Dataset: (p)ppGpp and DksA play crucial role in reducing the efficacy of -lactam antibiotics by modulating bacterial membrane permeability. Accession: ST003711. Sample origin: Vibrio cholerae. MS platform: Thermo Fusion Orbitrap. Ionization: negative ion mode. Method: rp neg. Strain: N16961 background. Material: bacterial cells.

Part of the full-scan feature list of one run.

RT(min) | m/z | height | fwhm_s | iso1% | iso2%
3.59 | 357.8730 | 4.3e3 | 62 | - | -
3.59 | 574.7597 | 4.1e3 | 32 | - | -
3.59 | 235.9605 | 3.7e3 | 16 | - | -
3.59 | 124.8944 | 3.5e3 | 12 | - | -
3.59 | 162.8409 | 2.8e3 | 9 | - | -
3.59 | 252.9969 | 2.3e3 | 16 | - | -
3.62 | 290.0632 | 3.1e4 | 7 | - | -
3.62 | 263.0442 | 2.0e4 | 7 | - | -
3.62 | 343.8674 | 4.9e3 | 73 | - | -
3.62 | 460.8559 | 4.9e3 | 65 | - | -
3.62 | 374.9068 | 4.4e3 | 27 | - | -
3.62 | 687.1072 | 3.3e3 | 16 | - | -
3.62 | 201.8020 | 3.2e3 | 11 | - | -
3.62 | 181.9471 | 3.2e3 | 19 | - | -
3.62 | 377.8438 | 3.0e3 | 23 | - | -
3.62 | 213.1132 | 2.3e3 | 18 | - | -
3.65 | 203.9367 | 7.9e3 | 46 | - | -
3.65 | 533.1741 | 7.4e3 | 7 | - | -
3.65 | 401.9257 | 6.8e3 | 35 | - | -
3.65 | 169.0869 | 3.4e3 | 46 | - | -
3.65 | 456.8787 | 3.2e3 | 23 | - | -
3.68 | 117.9285 | 3.3e4 | 23 | 8 | -
3.68 | 82.9717 | 3.2e4 | 11 | - | -
3.68 | 191.9462 | 3.0e4 | 147 | - | -
3.68 | 259.9339 | 1.2e4 | 57 | - | -
3.68 | 265.9509 | 1.1e4 | 81 | - | -
3.68 | 298.0700 | 4.8e3 | 9 | - | -
3.68 | 255.9220 | 4.2e3 | 97 | - | -
3.68 | 195.8551 | 4.0e3 | 12 | - | -
3.68 | 220.8452 | 3.6e3 | 53 | - | -
3.68 | 368.8899 | 3.6e3 | 27 | - | -
3.68 | 201.1132 | 3.3e3 | 18 | - | -
3.68 | 238.9370 | 2.7e3 | 23 | - | -
3.71 | 316.9481 | 2.3e4 | 81 | - | -
3.71 | 749.1331 | 1.7e4 | 23 | - | -
3.71 | 310.9312 | 1.5e4 | 71 | - | -
3.71 | 378.9187 | 1.0e4 | 71 | - | -
3.71 | 163.0399 | 8.9e3 | 12 | - | -
3.71 | 177.9569 | 7.9e3 | 27 | - | -
3.71 | 327.9213 | 5.7e3 | 44 | - | -
3.71 | 384.8623 | 5.2e3 | 64 | - | -
3.71 | 520.9104 | 4.1e3 | 23 | - | -
3.71 | 330.8992 | 3.8e3 | 18 | - | -
3.71 | 420.8688 | 3.8e3 | 12 | - | -
3.71 | 257.9585 | 3.7e3 | 14 | - | -
3.71 | 387.1147 | 3.4e3 | 39 | - | -
3.71 | 190.0179 | 3.2e3 | 19 | - | -
3.71 | 414.7894 | 2.5e3 | 12 | - | -
3.74 | 115.9205 | 3.4e4 | 122 | - | -
3.74 | 116.0351 | 3.1e4 | 44 | - | -
3.74 | 226.9661 | 1.6e4 | 83 | - | -
3.74 | 185.8656 | 9.1e3 | 67 | - | -
3.74 | 141.8679 | 8.2e3 | 83 | - | -
3.74 | 316.1516 | 5.8e3 | 7 | - | -
3.74 | 177.0404 | 5.7e3 | 253 | - | -
3.74 | 304.9140 | 5.1e3 | 11 | - | -
3.74 | 158.8466 | 5.0e3 | 35 | - | -
3.74 | 174.0019 | 4.6e3 | 50 | - | -
3.74 | 166.8331 | 3.3e3 | 9 | - | -
3.74 | 165.8943 | 3.3e3 | 12 | - | -
3.74 | 155.0712 | 3.2e3 | 35 | - | -
3.74 | 365.8494 | 2.9e3 | 16 | - | -
3.74 | 377.0055 | 2.9e3 | 11 | - | -
3.77 | 164.8360 | 2.3e4 | 48 | - | -
3.77 | 127.0399 | 1.7e4 | 9 | - | -
3.77 | 394.0659 | 1.7e4 | 7 | - | -
3.77 | 191.8550 | 1.1e4 | 78 | - | -
3.77 | 170.8332 | 1.1e4 | 46 | - | -
3.77 | 238.9317 | 9.2e3 | 78 | - | -
3.77 | 143.8650 | 6.7e3 | 16 | - | -
3.77 | 359.8712 | 4.0e3 | 21 | - | -
3.77 | 117.9357 | 3.9e3 | 9 | - | -
3.77 | 300.9025 | 3.4e3 | 25 | - | -
3.80 | 115.0399 | 2.9e4 | 376 | - | -
3.80 | 662.2172 | 1.9e4 | 7 | 21 | -
3.80 | 326.9036 | 1.8e4 | 67 | - | -
3.80 | 90.9927 | 1.7e4 | 12 | - | -
3.80 | 333.9383 | 1.1e4 | 50 | - | -
3.80 | 168.8361 | 7.7e3 | 51 | - | -
3.80 | 689.0880 | 7.6e3 | 39 | - | -
3.80 | 253.8269 | 5.7e3 | 44 | - | -
3.80 | 316.8747 | 5.3e3 | 48 | - | -
3.80 | 237.9077 | 4.5e3 | 9 | - | -
3.80 | 160.8436 | 3.9e3 | 73 | - | -
3.80 | 197.8522 | 3.9e3 | 44 | - | -
3.80 | 94.9249 | 3.9e3 | 58 | - | -
3.80 | 136.0402 | 2.8e3 | 9 | - | -
3.83 | 121.9439 | 1.5e4 | 83 | - | -
3.83 | 551.0823 | 1.4e4 | 11 | 39 | -
3.83 | 123.0086 | 9.9e3 | 55 | - | -
3.83 | 294.9536 | 7.9e3 | 41 | - | -
3.83 | 179.0349 | 5.2e3 | 44 | - | -
3.83 | 463.8962 | 4.8e3 | 18 | - | -
3.83 | 161.8756 | 4.4e3 | 44 | - | -
3.83 | 185.0455 | 3.5e3 | 14 | - | -
3.86 | 535.6178 | 1.6e4 | 12 | 35 | -
3.86 | 238.1086 | 7.0e3 | 14 | - | -
3.86 | 178.0873 | 6.3e3 | 14 | - | -
3.86 | 191.9318 | 5.0e3 | 50 | - | -
3.86 | 111.0086 | 4.2e3 | 55 | - | -
3.89 | 471.0358 | 2.0e4 | 5 | - | -
3.89 | 90.9940 | 8.4e3 | 37 | - | -
3.89 | 467.0822 | 7.5e3 | 12 | - | -
3.92 | 415.0042 | 1.3e4 | 7 | - | -
3.92 | 357.1054 | 9.2e3 | 7 | - | -
3.92 | 526.1308 | 4.4e3 | 19 | - | -
3.95 | 68.9955 | 7.5e3 | 14 | - | -
3.97 | 412.0425 | 2.6e4 | 7 | - | -
3.97 | 366.0458 | 1.5e4 | 5 | - | -
3.97 | 428.0158 | 1.3e4 | 7 | - | -
3.97 | 376.0668 | 1.1e4 | 7 | - | -
3.97 | 593.1560 | 7.3e3 | 7 | - | -
3.97 | 351.0683 | 6.1e3 | 14 | - | -
3.97 | 94.9948 | 3.4e3 | 41 | - | -
4.00 | 486.0468 | 1.4e4 | 5 | - | -
4.03 | 465.0398 | 2.1e4 | 16 | 45 | -
4.03 | 604.6639 | 1.0e4 | 14 | - | -
4.03 | 931.0877 | 8.8e3 | 12 | - | -
4.03 | 400.1113 | 7.5e3 | 23 | - | -
4.03 | 269.8452 | 6.3e3 | 27 | - | -
4.03 | 323.9004 | 5.5e3 | 44 | - | -
4.03 | 449.5755 | 5.4e3 | 11 | - | -
4.03 | 137.8989 | 4.1e3 | 11 | - | -
4.03 | 320.9038 | 4.0e3 | 19 | - | -
4.06 | 303.9137 | 2.3e4 | 133 | - | -
4.06 | 900.1577 | 2.1e4 | 14 | 32 | -
4.06 | 243.8995 | 1.6e4 | 23 | - | -
4.06 | 332.1465 | 1.4e4 | 5 | - | -
4.06 | 195.8108 | 1.4e4 | 18 | - | -
4.06 | 209.8338 | 1.1e4 | 21 | - | -
4.06 | 191.8550 | 1.1e4 | 69 | - | -
4.06 | 199.8050 | 9.5e3 | 18 | - | -
4.06 | 143.8650 | 6.0e3 | 76 | - | -
4.06 | 922.1395 | 5.7e3 | 9 | - | -
4.06 | 173.1183 | 5.2e3 | 158 | - | -
4.06 | 392.8684 | 5.0e3 | 18 | - | -
4.06 | 292.9089 | 4.7e3 | 65 | - | -
4.06 | 199.8995 | 4.3e3 | 11 | - | -
4.06 | 443.8312 | 4.0e3 | 12 | - | -
4.06 | 264.9346 | 4.0e3 | 12 | - | -
4.06 | 460.8558 | 3.7e3 | 21 | - | -
4.06 | 257.9550 | 3.3e3 | 35 | - | -
4.09 | 82.9717 | 3.5e4 | 21 | - | -
4.09 | 205.8397 | 3.2e4 | 25 | - | -
4.09 | 207.8368 | 3.1e4 | 19 | - | -
4.09 | 134.0470 | 2.8e4 | 9 | - | -
4.09 | 197.8079 | 2.0e4 | 14 | - | -
4.09 | 275.8799 | 1.9e4 | 131 | - | -
4.09 | 187.9418 | 1.7e4 | 246 | - | -
4.09 | 90.9930 | 1.6e4 | 30 | - | -
4.09 | 91.0144 | 1.3e4 | 9 | - | -
4.09 | 127.8701 | 8.1e3 | 18 | - | -
4.09 | 277.8769 | 7.7e3 | 112 | - | -
4.09 | 187.1087 | 7.5e3 | 9 | - | -
4.09 | 223.8396 | 6.2e3 | 89 | - | -
4.09 | 370.8865 | 6.0e3 | 23 | - | -
4.09 | 163.8468 | 5.6e3 | 14 | - | -
4.09 | 242.8876 | 5.1e3 | 12 | - | -
4.09 | 101.9408 | 5.1e3 | 76 | - | -
4.09 | 365.8889 | 3.8e3 | 11 | - | -
4.09 | 228.9635 | 3.2e3 | 16 | - | -
4.12 | 192.9288 | 2.7e4 | 339 | - | -
4.12 | 259.8164 | 2.2e4 | 65 | - | -
4.12 | 312.0952 | 1.4e4 | 7 | - | -
4.12 | 125.8730 | 1.3e4 | 18 | - | -
4.12 | 502.6319 | 1.0e4 | 7 | 59 | -
4.12 | 114.9897 | 8.0e3 | 65 | - | -
4.12 | 184.9159 | 7.3e3 | 18 | - | -
4.12 | 219.8627 | 5.5e3 | 21 | - | -
4.12 | 216.8803 | 5.2e3 | 21 | - | -
4.12 | 320.8645 | 4.0e3 | 64 | - | -
4.12 | 262.9119 | 4.0e3 | 9 | - | -
4.12 | 530.8663 | 2.9e3 | 18 | - | -
4.15 | 225.8974 | 3.4e4 | 128 | - | -
4.15 | 221.8425 | 3.3e4 | 81 | - | -
4.15 | 662.2167 | 2.9e4 | 9 | 38 | -
4.15 | 374.0865 | 1.7e4 | 12 | - | -
4.15 | 99.0450 | 9.6e3 | 28 | - | -
4.15 | 420.8413 | 6.9e3 | 18 | - | -
4.15 | 160.8436 | 5.0e3 | 99 | - | -
4.15 | 324.9428 | 4.6e3 | 11 | - | -
4.15 | 161.8756 | 4.5e3 | 60 | - | -
4.15 | 630.1175 | 4.4e3 | 11 | - | -
4.15 | 308.9163 | 3.1e3 | 18 | - | -
4.15 | 232.8587 | 3.0e3 | 12 | - | -
4.15 | 220.8451 | 2.8e3 | 14 | - | -
4.18 | 257.9138 | 1.8e4 | 147 | - | -
4.18 | 353.8962 | 1.3e4 | 158 | - | -
4.18 | 232.9319 | 1.1e4 | 145 | - | -
4.18 | 127.0399 | 9.3e3 | 9 | - | -
4.18 | 256.8934 | 7.6e3 | 16 | - | -
4.18 | 462.8787 | 6.9e3 | 9 | - | -
4.18 | 286.0488 | 6.6e3 | 115 | - | -
4.18 | 275.9188 | 6.4e3 | 25 | - | -
4.18 | 199.8868 | 4.7e3 | 51 | - | -
4.18 | 167.8366 | 4.5e3 | 23 | - | -
4.18 | 488.8286 | 4.3e3 | 16 | - | -
4.18 | 424.8184 | 4.1e3 | 14 | - | -
4.18 | 179.9811 | 3.9e3 | 53 | - | -
4.18 | 361.8724 | 3.2e3 | 14 | - | -
4.21 | 267.8481 | 2.8e4 | 73 | - | -
4.21 | 252.9164 | 2.5e4 | 76 | - | -
4.21 | 560.1452 | 2.3e4 | 11 | 38 | -
4.21 | 146.9233 | 2.0e4 | 223 | - | -
4.21 | 375.8781 | 1.4e4 | 204 | - | -
4.21 | 164.9569 | 9.5e3 | 174 | - | -
4.21 | 119.9074 | 5.9e3 | 110 | - | -
4.21 | 226.9093 | 5.8e3 | 197 | - | -
4.21 | 325.9013 | 5.4e3 | 147 | - | -
4.21 | 416.8469 | 5.2e3 | 35 | - | -
4.21 | 142.9750 | 3.7e3 | 30 | - | -
4.21 | 237.9079 | 3.7e3 | 16 | - | -
4.21 | 76.0119 | 3.6e3 | 18 | - | -
4.21 | 173.0455 | 3.4e3 | 21 | - | -
4.21 | 225.9267 | 3.3e3 | 18 | - | -
4.21 | 244.9856 | 3.2e3 | 14 | - | -
4.21 | 285.0005 | 3.1e3 | 12 | - | -
4.24 | 462.0671 | 1.9e4 | 11 | - | -
4.24 | 615.1118 | 1.8e4 | 7 | 58 | -
4.24 | 439.8886 | 7.9e3 | 73 | - | -
4.24 | 159.8786 | 6.8e3 | 73 | - | -
4.24 | 195.8552 | 5.5e3 | 62 | - | -
4.24 | 384.8624 | 5.0e3 | 16 | - | -
4.24 | 145.9416 | 5.0e3 | 37 | - | -
4.24 | 297.9009 | 4.5e3 | 117 | - | -
4.24 | 417.1013 | 4.3e3 | 7 | - | -
4.24 | 463.8962 | 4.0e3 | 11 | - | -
4.24 | 442.8941 | 3.9e3 | 12 | - | -
4.24 | 112.0038 | 2.7e3 | 21 | - | -
4.24 | 283.9135 | 2.5e3 | 25 | - | -
4.27 | 442.0526 | 1.9e4 | 21 | - | -
4.27 | 354.1057 | 1.6e4 | 14 | - | -
4.27 | 599.6471 | 1.3e4 | 7 | 60 | -
4.27 | 791.2593 | 1.0e4 | 14 | - | -
4.27 | 395.1260 | 1.0e4 | 7 | - | -
4.27 | 362.9411 | 5.9e3 | 21 | - | -
4.27 | 124.0402 | 5.7e3 | 37 | - | -
4.27 | 368.8899 | 4.6e3 | 18 | - | -
4.27 | 258.8192 | 4.4e3 | 51 | - | -
4.27 | 263.9556 | 4.1e3 | 18 | - | -
4.27 | 128.8779 | 4.0e3 | 19 | - | -
4.27 | 139.0035 | 3.9e3 | 35 | - | -
4.27 | 186.8976 | 3.6e3 | 12 | - | -
4.30 | 192.0527 | 1.9e4 | 7 | - | -
4.30 | 185.8656 | 7.7e3 | 50 | - | -
4.30 | 327.8594 | 7.7e3 | 48 | - | -
4.30 | 190.0370 | 6.4e3 | 14 | - | -
4.30 | 245.8949 | 6.2e3 | 23 | - | -
4.33 | 214.8800 | 3.3e4 | 67 | - | -
4.33 | 628.6369 | 2.5e4 | 9 | 38 | -
4.33 | 633.1103 | 2.4e4 | 9 | 67 | -
4.33 | 315.8335 | 2.0e4 | 74 | - | -
4.33 | 614.6379 | 1.8e4 | 5 | - | -
4.33 | 190.0179 | 1.5e4 | 18 | - | -
4.33 | 607.6428 | 1.5e4 | 7 | - | -
4.33 | 317.8306 | 1.2e4 | 46 | - | -
4.33 | 625.6290 | 1.1e4 | 7 | - | -
4.33 | 828.3251 | 1.1e4 | 5 | - | -
4.33 | 279.8569 | 8.0e3 | 117 | - | -
4.33 | 468.5084 | 7.1e3 | 21 | - | -
4.33 | 621.6241 | 6.8e3 | 16 | - | -
4.33 | 158.8466 | 5.7e3 | 110 | - | -
4.33 | 229.9373 | 4.9e3 | 112 | - | -
4.33 | 102.9333 | 4.2e3 | 27 | - | -
4.36 | 174.8289 | 4.7e3 | 21 | - | -
4.36 | 223.9629 | 4.4e3 | 19 | - | -
4.36 | 148.9389 | 4.1e3 | 37 | - | -
4.36 | 548.6552 | 3.2e3 | 7 | - | -
4.39 | 316.1516 | 3.2e4 | 5 | - | -
4.39 | 419.0160 | 3.0e4 | 7 | - | -
4.39 | 374.0185 | 2.6e4 | 5 | - | -
4.39 | 76.9878 | 4.0e3 | 9 | - | -
4.39 | 146.0457 | 3.7e3 | 65 | - | -
4.39 | 155.0348 | 3.1e3 | 18 | - | -
4.42 | 134.0471 | 2.8e4 | 18 | - | -
4.42 | 91.0143 | 2.0e4 | 19 | - | -
4.42 | 607.6701 | 1.5e4 | 5 | - | -
4.45 | 90.7730 | 6.3e3 | 50 | - | -
4.45 | 91.2346 | 5.6e3 | 34 | - | -
4.45 | 611.1318 | 4.8e3 | 12 | - | -
4.45 | 304.9140 | 4.2e3 | 32 | - | -
4.45 | 122.8940 | 4.1e3 | 55 | - | -
4.48 | 584.1740 | 2.7e4 | 11 | 54 | -
4.48 | 459.6473 | 1.6e4 | 18 | - | -
4.48 | 610.6294 | 1.4e4 | 9 | - | -
4.48 | 125.0355 | 1.1e4 | 7 | - | -
4.48 | 346.1622 | 9.2e3 | 12 | - | -
4.48 | 587.6661 | 4.8e3 | 12 | - | -
4.48 | 199.8994 | 3.7e3 | 35 | - | -
4.48 | 361.8722 | 3.3e3 | 9 | - | -
4.48 | 143.1075 | 3.0e3 | 14 | - | -
4.51 | 112.9995 | 1.1e4 | 12 | - | -
4.51 | 90.9955 | 1.1e4 | 12 | - | -
4.51 | 98.0245 | 8.3e3 | 172 | - | -
4.51 | 388.8913 | 7.3e3 | 51 | - | -
4.51 | 424.8182 | 5.3e3 | 65 | - | -
4.51 | 263.9556 | 4.9e3 | 48 | - | -
4.51 | 180.0335 | 4.8e3 | 14 | - | -
4.51 | 73.0293 | 4.6e3 | 87 | - | -
4.54 | 164.8360 | 2.5e4 | 119 | - | -
4.54 | 760.2548 | 2.1e4 | 7 | - | -
4.54 | 91.0136 | 1.7e4 | 14 | - | -
4.54 | 470.5635 | 1.7e4 | 9 | - | -
4.54 | 136.9097 | 8.5e3 | 151 | - | -
4.54 | 182.8966 | 6.7e3 | 266 | - | -
4.54 | 242.8876 | 4.9e3 | 53 | - | -
4.54 | 253.8269 | 4.6e3 | 42 | - | -
4.54 | 164.9474 | 4.2e3 | 27 | - | -
4.54 | 88.9879 | 4.0e3 | 35 | - | -
4.54 | 302.9911 | 3.3e3 | 7 | - | -
4.54 | 240.9109 | 3.1e3 | 19 | - | -
4.56 | 286.1774 | 2.4e4 | 5 | - | -
4.56 | 409.0063 | 1.7e4 | 9 | - | -
4.56 | 732.2602 | 1.3e4 | 7 | - | -
4.56 | 460.1491 | 7.5e3 | 11 | - | -
4.56 | 155.0712 | 4.7e3 | 18 | - | -
4.56 | 167.8366 | 4.3e3 | 34 | - | -
4.56 | 201.1133 | 3.7e3 | 18 | - | -
4.56 | 76.0119 | 3.3e3 | 21 | - | -
4.56 | 342.9477 | 3.2e3 | 11 | - | -
4.59 | 90.9936 | 1.3e4 | 11 | - | -
4.59 | 94.9948 | 4.2e3 | 28 | - | -
4.59 | 244.9855 | 4.0e3 | 16 | - | -
4.59 | 330.8994 | 3.9e3 | 14 | - | -
4.59 | 126.0195 | 3.3e3 | 19 | - | -
4.62 | 127.0148 | 1.9e4 | 455 | - | -
4.62 | 360.1779 | 1.9e4 | 7 | - | -
4.62 | 91.0115 | 1.2e4 | 50 | - | -
4.62 | 524.6705 | 7.7e3 | 14 | 103 | -
4.62 | 114.0195 | 5.2e3 | 220 | - | -
4.62 | 128.8779 | 4.9e3 | 34 | - | -
4.62 | 111.0086 | 3.8e3 | 39 | - | -
4.62 | 313.9379 | 3.8e3 | 14 | - | -
4.62 | 286.9083 | 3.0e3 | 14 | - | -
4.65 | 217.1194 | 3.3e4 | 7 | - | -
4.65 | 244.1304 | 1.2e4 | 14 | - | -
4.65 | 209.9190 | 7.2e3 | 175 | - | -
4.65 | 163.8973 | 6.9e3 | 69 | - | -
4.65 | 163.9287 | 6.7e3 | 136 | - | -
4.65 | 288.1567 | 6.5e3 | 14 | - | -
4.65 | 197.8522 | 6.1e3 | 83 | - | -
4.65 | 456.8612 | 3.3e3 | 9 | - | -
4.68 | 746.2396 | 2.0e4 | 5 | - | -
4.68 | 602.6717 | 1.2e4 | 9 | - | -
4.68 | 260.9165 | 8.0e3 | 179 | - | -
4.68 | 191.9313 | 4.6e3 | 21 | - | -
4.68 | 216.8802 | 3.8e3 | 18 | - | -
4.71 | 663.2269 | 1.5e4 | 9 | - | -
4.71 | 136.8629 | 1.1e4 | 21 | - | -
4.71 | 172.8678 | 9.5e3 | 78 | - | -
4.71 | 421.8837 | 6.7e3 | 90 | - | -
4.71 | 219.8627 | 4.7e3 | 27 | - | -
4.71 | 492.8057 | 3.4e3 | 21 | - | -
4.74 | 126.8808 | 6.6e3 | 94 | - | -
4.74 | 271.8350 | 4.8e3 | 19 | - | -
4.74 | 510.8820 | 3.8e3 | 25 | - | -
4.74 | 189.8706 | 3.2e3 | 16 | - | -
4.77 | 633.2167 | 2.7e4 | 7 | - | -
4.77 | 327.1177 | 6.6e3 | 9 | - | -
4.77 | 459.8843 | 5.3e3 | 18 | - | -
4.77 | 176.9603 | 5.2e3 | 55 | - | -
4.77 | 488.8290 | 4.5e3 | 12 | - | -
4.77 | 433.8368 | 4.5e3 | 35 | - | -
4.77 | 456.8789 | 3.7e3 | 35 | - | -
4.77 | 98.9557 | 3.4e3 | 27 | - | -
4.77 | 118.9924 | 3.3e3 | 16 | - | -
4.77 | 475.8373 | 3.1e3 | 23 | - | -
4.80 | 535.0847 | 2.5e4 | 16 | 39 | -
4.80 | 588.6900 | 1.2e4 | 14 | 93 | -
4.80 | 530.8663 | 4.4e3 | 19 | - | -
4.80 | 385.8737 | 4.0e3 | 14 | - | -
4.80 | 587.9962 | 3.9e3 | 11 | - | -
4.80 | 200.9981 | 3.4e3 | 18 | - | -
4.83 | 207.9186 | 1.9e4 | 269 | - | -
4.83 | 201.1245 | 1.9e4 | 7 | - | -
4.83 | 90.9953 | 1.1e4 | 23 | - | -
4.83 | 416.8470 | 5.2e3 | 108 | - | -
4.83 | 440.8894 | 4.5e3 | 14 | - | -
4.83 | 385.8800 | 4.2e3 | 19 | - | -
4.83 | 222.9497 | 4.1e3 | 11 | - | -
4.83 | 220.8452 | 3.2e3 | 30 | - | -
4.86 | 302.1724 | 5.8e3 | 14 | - | -
4.86 | 187.8735 | 5.6e3 | 42 | - | -
4.86 | 179.0349 | 4.6e3 | 39 | - | -
4.86 | 112.0402 | 4.2e3 | 48 | - | -
4.86 | 267.0100 | 4.1e3 | 21 | - | -
4.86 | 113.9260 | 3.9e3 | 23 | - | -
4.86 | 102.9334 | 3.7e3 | 18 | - | -
4.86 | 95.0249 | 3.7e3 | 25 | - | -
4.89 | 561.5406 | 1.2e4 | 19 | 53 | -
4.89 | 149.0242 | 5.5e3 | 246 | - | -
4.89 | 306.9244 | 3.8e3 | 21 | - | -
4.89 | 262.9119 | 3.7e3 | 51 | - | -
4.89 | 203.8863 | 2.9e3 | 16 | - | -
4.89 | 372.9017 | 2.7e3 | 21 | - | -
4.92 | 653.2119 | 9.3e3 | 16 | 62 | -
4.92 | 401.8525 | 3.4e3 | 21 | - | -
4.92 | 617.2259 | 3.1e3 | 9 | - | -
4.92 | 352.9123 | 2.8e3 | 16 | - | -
4.95 | 496.1026 | 7.6e3 | 7 | - | -
